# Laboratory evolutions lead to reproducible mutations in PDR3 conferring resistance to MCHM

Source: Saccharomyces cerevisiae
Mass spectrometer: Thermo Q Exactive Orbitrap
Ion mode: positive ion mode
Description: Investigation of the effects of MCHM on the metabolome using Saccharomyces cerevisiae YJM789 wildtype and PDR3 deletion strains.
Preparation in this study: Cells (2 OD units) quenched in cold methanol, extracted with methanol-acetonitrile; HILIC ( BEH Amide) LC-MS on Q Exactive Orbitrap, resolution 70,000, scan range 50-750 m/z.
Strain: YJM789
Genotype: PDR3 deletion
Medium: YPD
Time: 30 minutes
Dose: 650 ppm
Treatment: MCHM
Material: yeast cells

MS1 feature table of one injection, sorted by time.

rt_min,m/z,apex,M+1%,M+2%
0.60,257.113,1.5e5,-,-
0.60,312.113,1.2e5,-,-
0.60,153.048,1.1e5,-,-
0.60,231.084,9.4e4,-,-
0.61,187.072,2.1e6,-,-
0.61,201.087,7.7e5,-,-
0.61,300.156,5.9e5,-,-
0.61,231.035,3.2e5,-,-
0.61,169.134,3.2e5,-,-
0.61,141.139,2.5e5,-,-
0.61,113.035,2.3e5,-,-
0.61,146.154,2.2e5,-,-
0.61,322.138,2.2e5,-,-
0.61,143.118,1.1e5,-,-
0.61,174.055,8.8e4,-,-
0.63,248.222,9.8e5,-,-
0.63,217.134,7.8e5,-,-
0.63,201.103,6.6e5,-,-
0.63,147.092,4.9e5,-,-
0.63,245.077,3.2e5,-,-
0.63,417.100,2.2e5,-,-
0.64,121.076,1.8e6,-,-
0.64,169.061,5.7e5,-,-
0.64,253.191,2.7e5,-,-
0.64,110.084,2.2e5,-,-
0.64,134.118,2.0e5,-,-
0.64,143.082,1.7e5,-,-
0.64,215.103,9.0e4,-,-
0.64,226.119,8.1e4,-,-
0.65,181.134,1.3e6,12,-
0.65,145.076,1.1e6,-,-
0.65,150.092,9.1e5,-,-
0.65,165.103,8.9e5,-,-
0.65,197.092,4.7e5,-,-
0.65,233.129,4.2e5,-,-
0.65,177.102,2.7e5,-,-
0.65,98.097,2.5e5,-,-
0.65,111.056,1.6e5,-,-
0.65,57.034,1.4e5,-,-
0.65,243.134,1.4e5,-,-
0.65,202.181,1.4e5,-,-
0.67,193.134,2.2e6,11,-
0.67,145.061,1.4e6,-,-
0.67,85.029,8.6e5,-,-
0.67,186.088,3.9e5,-,-
0.67,130.123,2.6e5,-,-
0.67,166.087,2.5e5,-,-
0.67,163.072,2.5e5,-,-
0.67,59.073,1.8e5,-,-
0.67,286.104,1.8e5,-,-
0.67,120.066,1.6e5,-,-
0.67,259.144,1.5e5,-,-
0.67,245.129,1.4e5,-,-
0.67,326.378,1.3e5,-,-
0.67,313.234,1.3e5,-,-
0.67,498.327,1.0e5,-,-
0.67,189.102,9.3e4,-,-
0.68,58.066,1.2e6,-,-
0.68,217.020,9.6e5,-,-
0.68,111.092,8.2e5,-,-
0.68,194.118,4.6e5,-,-
0.68,162.078,4.5e5,-,-
0.68,155.045,4.0e5,-,-
0.68,203.118,3.9e5,-,-
0.68,286.140,3.3e5,-,-
0.68,142.123,2.7e5,-,-
0.68,235.144,2.7e5,-,-
0.68,374.130,2.4e5,-,-
0.68,229.118,2.1e5,-,-
0.68,191.118,1.3e5,-,-
0.68,556.442,1.2e5,-,-
0.68,222.149,9.9e4,-,-
0.69,153.102,2.2e6,9,-
0.69,173.056,8.4e5,-,-
0.69,227.118,6.5e5,-,-
0.69,65.020,6.4e5,-,-
0.69,239.176,5.3e5,-,-
0.69,211.145,4.2e5,-,-
0.69,96.069,2.0e5,-,-
0.69,301.998,1.5e5,-,-
0.69,150.103,1.4e5,-,-
0.69,188.165,1.4e5,-,-
0.69,218.108,1.3e5,-,-
0.69,278.114,1.2e5,-,-
0.69,261.170,1.0e5,-,-
0.69,296.243,8.3e4,-,-
0.71,219.113,1.1e6,-,-
0.71,59.074,1.0e6,-,-
0.71,155.118,3.5e5,-,-
0.71,131.061,2.8e5,-,-
0.71,406.389,1.7e5,-,-
0.71,360.290,1.5e5,-,-
0.71,199.181,1.3e5,-,-
0.71,158.191,1.3e5,-,-
0.71,466.374,1.2e5,-,-
0.71,134.097,1.1e5,-,-
0.71,388.394,1.0e5,-,-
0.71,355.282,1.0e5,-,-
0.71,376.358,9.5e4,-,-
0.71,706.437,8.8e4,-,-
0.72,105.111,1.3e6,-,-
0.72,130.087,8.4e5,-,-
0.72,204.166,5.2e5,-,-
0.72,145.050,4.6e5,-,-
0.72,136.076,3.7e5,-,-
0.72,71.086,2.7e5,-,-
0.72,61.042,2.4e5,-,-
0.72,354.277,1.9e5,-,-
0.72,147.077,1.6e5,-,-
0.72,230.118,1.6e5,-,-
0.72,102.132,1.5e5,-,-
0.72,216.160,1.2e5,-,-
0.73,123.100,1.0e6,-,-
0.73,129.139,2.5e5,-,-
0.73,190.083,2.4e5,-,-
0.73,294.093,2.3e5,-,-
0.73,200.104,1.5e5,-,-
0.73,315.178,1.3e5,-,-
0.73,146.154,1.2e5,-,-
0.73,384.296,9.3e4,-,-
0.73,487.361,8.7e4,-,-
0.75,205.121,1.7e6,-,-
0.75,59.074,1.3e6,-,-
0.75,195.113,9.3e5,8,-
0.75,385.293,8.6e5,-,-
0.75,242.079,7.4e5,-,-
0.75,429.221,6.7e5,-,-
0.75,179.118,5.9e5,-,-
0.75,159.028,5.2e5,-,-
0.75,51.031,4.7e5,-,-
0.75,122.925,2.3e5,-,-
0.75,136.087,2.3e5,-,-
0.75,311.083,2.0e5,-,-
0.75,167.032,1.9e5,-,-
0.75,284.064,1.8e5,-,-
0.75,393.210,1.4e5,-,-
0.75,501.376,1.2e5,-,-
0.75,430.322,1.1e5,-,-
0.76,138.092,9.2e5,13,-
0.76,307.223,7.4e5,-,-
0.76,105.105,4.6e5,-,-
0.76,413.324,4.1e5,-,-
0.76,457.350,2.3e5,-,-
0.76,542.354,1.7e5,-,-
0.76,540.447,1.3e5,-,-
0.76,318.279,1.2e5,-,-
0.76,375.345,1.1e5,-,-
0.76,126.055,1.1e5,-,-
0.77,183.092,2.2e6,11,-
0.77,204.138,1.1e6,-,-
0.77,97.077,9.8e5,-,-
0.77,331.209,5.0e5,-,-
0.77,208.134,4.0e5,-,-
0.77,389.251,1.4e5,-,-
0.77,189.087,1.4e5,-,-
0.77,123.056,1.3e5,-,-
0.77,397.208,1.2e5,-,-
0.77,369.429,7.9e4,-,-
0.79,330.166,1.6e6,17,-
0.79,118.066,1.6e6,-,-
0.79,163.123,8.7e5,-,-
0.79,180.102,8.5e5,-,-
0.79,273.167,8.3e5,-,-
0.79,139.087,6.6e5,-,-
0.79,173.202,6.3e5,-,-
0.79,440.374,5.0e5,-,-
0.79,352.148,4.2e5,-,-
0.79,123.094,3.8e5,-,-
0.79,113.108,3.6e5,-,-
0.79,225.160,3.6e5,-,-
0.79,191.066,3.4e5,-,-
0.79,101.108,2.7e5,-,-
0.79,211.090,2.0e5,-,-
0.79,316.212,1.9e5,-,-
0.79,106.050,1.5e5,-,-
0.79,399.308,1.4e5,-,-
0.79,271.152,1.4e5,-,-
0.80,197.129,1.9e6,11,-
0.80,72.082,1.6e6,-,-
0.80,129.103,8.9e5,-,-
0.80,181.145,8.1e5,-,-
0.80,221.129,7.3e5,-,-
0.80,128.107,5.1e5,-,-
0.80,536.302,3.7e5,-,-
0.80,221.059,3.7e5,-,-
0.80,103.055,3.5e5,-,-
0.80,429.319,3.4e5,-,-
0.80,57.071,3.3e5,-,-
0.80,174.149,2.8e5,-,-
0.80,275.062,2.5e5,-,-
0.80,484.400,2.1e5,-,-
0.80,386.296,2.0e5,-,-
0.80,233.129,1.6e5,-,-
0.80,360.238,1.6e5,-,-
0.80,108.081,1.3e5,-,-
0.80,151.087,1.3e5,-,-
0.80,302.197,1.2e5,-,-
0.80,91.055,1.1e5,-,-
0.81,124.076,1.7e6,-,-
0.81,148.043,1.5e6,-,-
